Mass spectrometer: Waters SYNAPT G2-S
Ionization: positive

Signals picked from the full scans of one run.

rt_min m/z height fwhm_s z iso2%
2.78 176.070 9.1e3 28 - -
2.78 198.052 8.8e3 28 - -
2.78 105.033 6.0e3 17 - -
2.78 109.065 2.9e3 20 - -
2.78 121.064 1.8e3 20 - -
2.86 121.028 2.4e4 24 - -
2.86 191.070 5.2e3 20 - -
2.86 249.074 3.9e3 20 - -
2.86 249.109 3.8e3 24 - -
2.86 265.104 3.1e3 23 - -
2.86 207.100 2.9e3 33 - -
2.86 307.114 2.4e3 32 - -
2.86 421.144 2.2e3 25 - -
2.92 344.205 2.2e4 16 - -
2.92 397.108 1.4e4 20 - -
2.92 221.078 8.0e3 16 - -
2.92 137.059 4.7e3 16 - -
2.92 163.075 3.6e3 16 - -
2.92 266.101 3.1e3 33 - -
2.92 235.095 2.9e3 16 - -
2.98 279.130 2.2e4 23 - -
2.98 257.149 2.1e4 16 - -
2.98 399.124 1.4e4 15 - -
2.98 208.094 1.1e4 28 - -
2.98 223.094 5.6e3 15 - -
2.98 227.125 2.9e3 23 - -
2.98 471.218 2.7e3 37 - -
2.98 427.194 2.3e3 15 - -
2.98 453.207 1.9e3 33 - -
2.98 301.114 1.5e3 20 - -
3.06 120.081 4.2e3 25 - -
3.06 467.152 1.7e3 20 - -
3.06 123.080 1.6e3 40 - -
3.11 521.233 1.9e3 20 - -
3.11 302.141 1.6e3 25 - -
3.19 191.070 9.0e3 16 - -
3.19 291.130 4.9e3 21 - -
3.19 449.176 3.1e3 21 1 -
3.19 269.149 2.7e3 16 - -
3.19 107.049 2.7e3 16 - -
3.25 463.156 1.0e4 16 - -
3.25 247.132 4.2e3 16 - -
3.25 387.161 4.0e3 16 - -
3.25 260.089 3.9e3 16 - -
3.25 229.121 3.6e3 16 - -
3.25 239.089 2.8e3 20 - -
3.25 130.065 1.8e3 20 - -
3.25 188.070 1.5e3 16 - -
3.33 345.151 1.0e4 20 - -
3.33 267.121 6.1e3 15 - -
3.33 287.146 5.9e3 20 - -
3.33 273.167 2.9e3 15 - -
3.33 165.091 1.8e3 23 - -
3.39 385.145 1.4e4 16 1 -
3.39 396.166 2.4e3 23 - -
3.39 229.141 2.3e3 23 - -
3.45 221.078 2.1e4 20 - -
3.45 181.086 1.6e4 20 - -
3.45 346.222 9.9e3 20 1 -
3.45 135.080 9.9e3 15 - -
3.45 237.043 7.5e3 25 - -
3.45 243.060 5.1e3 25 - -
3.45 429.184 1.9e3 20 - -
3.45 117.070 1.8e3 20 - -
3.52 411.197 7.6e3 16 - -
3.52 225.109 3.1e3 20 - -
3.52 177.164 2.6e3 16 - -
3.52 462.232 2.4e3 23 - -
3.52 305.185 1.6e3 25 - -
3.58 115.054 3.6e3 16 - -
3.58 367.135 2.0e3 36 1 -
3.58 316.210 1.6e3 20 - -
3.66 304.156 5.1e3 16 - -
3.66 342.226 4.2e3 24 - -
3.66 133.101 1.7e3 16 - -
3.72 483.145 1.0e4 24 1 -
3.72 130.065 5.1e3 23 - -
3.72 302.195 4.0e3 16 - -
3.72 247.106 2.5e3 31 - -
3.80 383.130 3.6e4 15 1 -
3.80 273.074 3.7e3 12 - -
3.80 481.128 3.3e3 16 - -
3.80 207.100 3.3e3 15 - -
3.80 118.065 2.4e3 15 - -
3.80 165.054 1.6e3 15 - -
3.85 131.049 3.4e4 15 - -
3.85 241.068 1.5e4 16 - -
3.85 233.117 7.2e3 20 - -
3.85 425.143 4.4e3 16 - -
3.85 137.060 3.5e3 20 - -
3.85 251.126 2.4e3 16 - -
3.85 407.131 1.9e3 28 1 -
3.85 189.091 1.5e3 36 - -
3.91 185.115 8.5e3 12 - -
3.91 199.180 1.6e3 23 - -
3.99 217.031 2.8e3 16 - -
4.13 369.150 3.7e4 21 1 -
4.13 161.059 7.3e3 28 - -
4.13 233.076 4.0e3 28 - -
4.13 133.065 2.7e3 16 - -
4.13 265.105 2.0e3 33 - -
4.18 451.192 1.6e3 16 - -
4.18 409.145 1.6e3 36 1 -
4.18 197.129 1.5e3 16 - -
4.32 130.065 5.5e4 12 - -
4.32 328.210 7.2e3 12 - -
4.32 315.128 7.0e3 25 - -
4.32 285.184 3.5e3 28 - -
4.32 267.119 2.3e3 25 - -
4.38 369.151 1.0e6 15 1 2
4.38 271.164 1.4e5 12 - -
4.38 311.148 1.0e5 20 1 -
4.38 385.122 3.4e4 25 - -
4.38 135.117 2.9e4 20 - -
4.38 265.143 2.8e4 28 - -
4.38 130.050 2.7e4 12 - -
4.38 107.085 2.1e4 15 - -
4.38 193.061 1.8e4 23 - -
4.38 153.127 1.6e4 20 - -
4.38 193.120 1.5e4 15 - -
4.38 247.132 1.4e4 20 - -
4.38 184.056 1.3e4 23 2 -
4.38 400.079 1.2e4 23 - -
4.38 283.153 1.1e4 25 - -
4.38 391.133 1.1e4 23 - -
4.38 125.096 1.1e4 15 - -
4.38 275.127 1.0e4 15 - -
4.38 295.151 7.4e3 12 - -
4.38 118.065 4.4e3 15 - -
4.38 231.137 4.3e3 36 - -
4.38 105.070 3.7e3 15 - -
4.38 249.147 3.2e3 40 - -
4.38 141.018 2.8e3 15 - -
4.38 163.111 2.5e3 15 - -
4.38 171.081 2.3e3 33 - -
4.38 145.102 2.2e3 15 - -
4.38 147.117 2.1e3 15 - -
4.38 159.117 2.1e3 15 - -
4.38 409.181 2.0e3 15 - -
4.38 119.085 2.0e3 15 - -
4.38 165.128 1.9e3 35 - -
4.38 143.085 1.9e3 20 - -
4.38 133.101 1.8e3 15 - -
4.38 177.127 1.7e3 20 - -
4.38 131.085 1.6e3 15 - -
4.38 199.020 1.5e3 20 - -
4.46 429.171 1.4e4 16 1 -
4.46 223.073 2.9e3 16 - -
4.46 469.201 2.1e3 20 - -
4.46 149.132 1.6e3 25 - -
4.51 203.108 5.4e3 16 - -
4.59 286.200 5.0e3 13 - -
4.59 235.132 1.8e3 25 - -
4.65 369.151 6.8e5 13 1 -
4.65 311.148 5.3e4 13 - -
4.65 193.061 3.0e4 13 2 -
4.65 293.137 2.7e4 24 - -
4.65 135.117 1.8e4 13 - -
4.65 391.132 1.5e4 13 - -
4.65 107.086 1.3e4 13 - -
4.65 184.056 1.3e4 13 - -
4.65 193.120 1.1e4 13 - -
4.65 153.127 1.1e4 24 - -
4.65 275.127 7.5e3 13 - -
4.65 431.121 6.8e3 28 1 -
4.65 401.085 5.3e3 48 - -
4.65 310.085 4.6e3 16 - -
4.65 172.976 3.9e3 16 - -
4.65 403.088 3.8e3 13 - -
4.65 105.070 3.1e3 16 - -
4.65 219.138 2.7e3 20 - -
4.65 205.122 2.5e3 20 - -
4.65 118.065 2.4e3 16 - -
4.65 292.075 2.2e3 28 - -
4.65 163.112 2.2e3 24 - -
4.65 159.116 1.5e3 20 - -
4.79 121.065 4.1e3 15 - -
4.92 369.151 3.9e4 16 1 -
4.92 330.227 2.3e4 12 - -
4.92 193.120 3.5e3 20 - -
4.92 265.142 1.8e3 13 - -
4.92 233.074 1.8e3 20 - -
4.92 135.117 1.5e3 16 - -
4.98 267.120 2.0e4 16 - -
4.98 180.101 3.3e3 16 - -
4.98 501.098 3.3e3 12 - -
4.98 209.117 3.0e3 16 - -
4.98 305.185 2.7e3 32 - -
4.98 203.106 2.6e3 16 - -
5.06 303.086 1.1e4 16 1 -
5.19 113.964 3.3e3 258 1 -
5.19 233.078 2.6e3 12 - -
5.25 286.201 1.0e6 16 1 -
5.25 227.127 3.4e4 24 1 -
5.25 308.183 6.1e3 20 - -
5.25 249.109 5.9e3 20 - -
5.25 407.166 1.5e3 12 - -
5.31 195.912 4.9e3 84 1 -
5.31 190.933 2.8e3 87 - -
5.31 268.910 2.3e3 84 1 12
5.31 223.094 1.7e3 24 - -
5.38 137.987 4.1e3 228 1 -
5.38 497.139 3.5e3 16 - -
5.38 407.130 1.5e3 24 - -
5.44 463.155 9.1e4 13 - -
5.44 151.075 3.7e4 20 - -
5.44 247.132 1.3e4 13 - -
5.44 229.122 3.9e3 28 - -
5.44 123.080 3.1e3 31 1 -
5.44 140.068 2.1e3 113 - -
5.58 328.211 6.1e3 28 - -
5.71 286.201 5.0e4 16 1 -
5.71 452.189 3.8e3 31 - -
5.71 345.187 3.0e3 31 - -
5.71 130.049 2.7e3 16 - -
5.77 267.121 4.2e3 20 - -
5.77 486.230 1.5e3 20 - -
5.85 130.065 3.1e4 23 - -
5.85 369.151 1.1e4 20 - -
5.91 331.226 3.7e4 32 1 -
5.91 303.195 1.3e4 36 - -
5.91 285.185 1.1e4 20 - -
5.91 596.187 3.7e3 25 - -
5.91 389.228 2.9e3 28 - -
5.91 223.096 1.7e3 32 - -
5.99 330.227 1.2e5 20 - -
5.99 463.155 1.8e4 12 1 -
5.99 151.075 8.8e3 20 - -
5.99 165.090 4.8e3 17 - -
5.99 247.132 4.2e3 17 - -
5.99 293.135 2.9e3 20 - -
5.99 203.106 2.3e3 17 - -
5.99 440.165 2.2e3 12 - -
5.99 372.238 1.8e3 12 - -
5.99 450.176 1.6e3 32 - -
5.99 265.142 1.6e3 32 - -
5.99 245.117 1.6e3 17 - -
6.05 411.198 6.7e3 20 - -
6.05 435.196 3.8e3 17 - -
6.05 235.168 1.9e3 17 - -
6.05 435.161 1.6e3 25 - -
6.13 310.200 1.6e6 15 1 -
6.13 464.189 1.3e5 12 1 -
6.13 347.220 1.1e5 20 - -
6.13 145.065 1.0e5 25 - -
6.13 563.243 6.8e4 25 - -
6.13 329.210 5.2e4 20 - -
6.13 251.127 3.8e4 15 1 -
6.13 115.054 2.1e4 15 - -
6.13 308.185 1.3e4 12 - -
6.13 349.235 9.7e3 49 - -
6.13 117.070 8.9e3 15 - -
6.13 317.210 8.8e3 29 - -
6.13 332.182 6.3e3 24 1 -
6.13 121.101 5.5e3 29 - -
6.13 287.200 4.7e3 15 - -
6.13 455.186 4.6e3 20 1 -
6.13 269.189 4.5e3 15 - -
6.13 119.085 4.4e3 15 - -
6.13 131.085 3.8e3 20 - -
6.13 411.160 3.0e3 33 1 -
6.13 247.094 3.0e3 15 - -
6.13 105.070 2.5e3 24 - -
6.13 161.096 2.0e3 25 - -
6.13 107.085 1.7e3 24 - -
6.13 128.062 1.5e3 54 - -
6.19 300.216 4.1e5 12 1 -
6.19 312.216 2.0e5 37 1 -
6.19 507.256 8.4e3 37 - -
6.19 289.215 5.4e3 29 - -
6.19 449.176 5.2e3 25 - -
6.19 263.125 4.7e3 20 - -
6.19 310.140 4.2e3 15 - -
6.19 291.117 4.1e3 25 - -
6.19 233.153 2.0e3 17 - -
6.19 187.147 1.8e3 17 - -
6.24 565.258 1.1e5 12 - -
6.24 412.282 1.5e4 24 - -
6.24 295.205 1.3e4 20 - -
6.24 273.108 7.2e3 29 1 -
6.24 581.233 5.7e3 25 - -
6.24 351.140 4.8e3 20 - -
6.24 217.031 2.8e3 20 - -
6.24 297.220 2.1e3 29 - -
6.24 145.101 1.8e3 52 - -
6.24 221.153 1.5e3 65 - -
6.33 288.158 5.2e4 24 1 -
6.33 505.238 2.7e4 20 1 -
6.33 365.119 2.1e4 12 - -
6.33 271.205 1.2e4 25 1 -
6.33 253.194 8.7e3 17 1 -
6.33 486.171 8.4e3 29 - -
6.33 477.171 5.9e3 25 - -
6.33 149.096 5.5e3 25 - -
6.33 165.090 4.7e3 17 - -
6.33 199.021 4.6e3 40 - -
6.33 358.257 4.5e3 29 - -
6.33 245.153 2.9e3 20 - -
6.33 189.090 2.8e3 29 - -
6.33 255.210 2.6e3 29 - -
6.33 233.116 2.5e3 29 - -
6.33 172.975 2.4e3 78 - -
6.33 360.272 2.3e3 40 - -
6.33 133.101 2.1e3 49 - -
6.33 147.080 1.9e3 49 - -
6.33 167.106 1.7e3 29 - -
6.38 275.126 4.6e3 20 - -
6.38 123.116 3.1e3 22 - -
6.47 367.135 1.5e4 17 1 -
6.47 457.201 9.0e3 20 - -
6.47 453.172 6.7e3 17 - -
6.47 253.142 5.9e3 20 - -
6.47 267.122 3.7e3 20 - -
6.47 277.141 3.6e3 37 - -
6.47 354.226 3.3e3 29 - -
6.47 476.189 3.2e3 24 - -
6.47 237.147 3.2e3 20 - -
6.47 413.264 2.3e3 90 - -
6.47 135.080 2.2e3 24 - -
6.47 235.131 2.1e3 25 - -
6.47 147.117 1.9e3 69 - -
6.47 353.155 1.9e3 20 - -
6.47 223.168 1.8e3 41 - -
6.52 453.207 1.1e4 17 - -
6.52 430.293 9.0e3 29 1 -
6.52 435.196 7.6e3 17 - -
6.52 344.242 7.0e3 20 - -
6.52 413.176 4.6e3 37 1 -
6.52 287.199 4.4e3 13 - -
6.52 201.163 4.3e3 17 - -
6.52 437.176 3.1e3 29 - -
6.52 265.141 1.8e3 29 - -
6.60 302.232 1.7e5 12 - -
6.60 448.303 1.1e4 17 - -
6.60 389.118 2.5e3 24 - -
6.60 231.138 2.3e3 20 - -
6.60 153.127 1.9e3 33 - -
6.66 549.264 4.1e3 20 1 -
6.72 314.232 3.5e5 15 1 -
6.72 356.242 2.5e4 20 - -
6.72 213.145 1.4e4 12 - -
6.72 219.174 4.1e3 24 - -
6.72 191.105 3.8e3 15 - -
6.72 204.086 2.3e3 33 - -
6.72 295.150 2.2e3 29 - -
6.72 189.163 2.1e3 40 - -
6.72 483.216 1.7e3 52 - -
6.72 447.291 1.7e3 25 - -
6.80 412.282 5.0e4 13 1 -
6.80 338.231 2.5e4 12 - -
6.80 355.261 1.0e4 17 1 -
6.80 337.251 7.6e3 13 - -
6.80 589.293 4.9e3 20 - -
6.80 451.191 4.8e3 20 1 -
6.80 373.271 4.6e3 17 - -
6.80 391.134 3.8e3 17 - -
6.80 439.191 2.8e3 45 - -
6.80 326.231 2.8e3 20 - -
6.86 357.277 1.2e4 17 - -
6.86 591.310 1.1e4 12 - -
6.86 453.171 5.9e3 13 - -
6.86 369.150 3.8e3 17 - -
6.86 144.990 2.3e3 20 - -
6.86 161.132 1.7e3 65 - -
6.94 209.117 5.4e4 13 - -
6.94 261.109 1.8e4 17 1 -
6.94 251.127 6.3e3 17 - -
6.94 393.151 4.2e3 13 - -
7.00 255.210 6.8e4 12 - -
7.00 215.179 5.3e3 20 - -
7.00 199.148 4.6e3 17 - -
7.00 437.212 2.8e3 57 - -
7.00 159.116 2.5e3 77 - -
7.00 173.132 2.5e3 28 - -
7.00 381.314 2.0e3 25 - -
7.00 213.163 2.0e3 17 - -
7.00 265.177 1.9e3 28 - -
7.00 207.173 1.6e3 32 - -
7.08 511.248 1.6e3 28 - -
7.14 414.298 1.9e5 16 - -
7.14 472.301 6.0e4 16 - -
7.14 339.267 8.9e3 20 - -
7.14 321.256 3.4e3 28 - -
7.14 227.127 1.7e3 23 - -
7.14 163.147 1.6e3 16 - -
7.19 470.285 3.0e4 23 1 -
7.19 279.231 2.6e3 15 - -
7.19 443.223 2.4e3 15 - -
7.19 356.265 1.6e3 20 - -
7.27 342.263 1.6e4 16 - -
7.27 358.280 3.5e3 20 - -
7.33 271.187 4.8e3 12 - -
7.41 288.288 2.2e4 12 1 -
7.74 367.207 2.3e3 16 - -
7.74 350.252 2.3e3 28 1 -
7.87 316.320 4.2e4 16 - -
7.87 239.161 8.8e3 16 - -
7.87 115.964 3.0e3 140 - -
7.93 139.988 6.4e3 132 1 41
8.01 337.233 3.3e3 15 - -
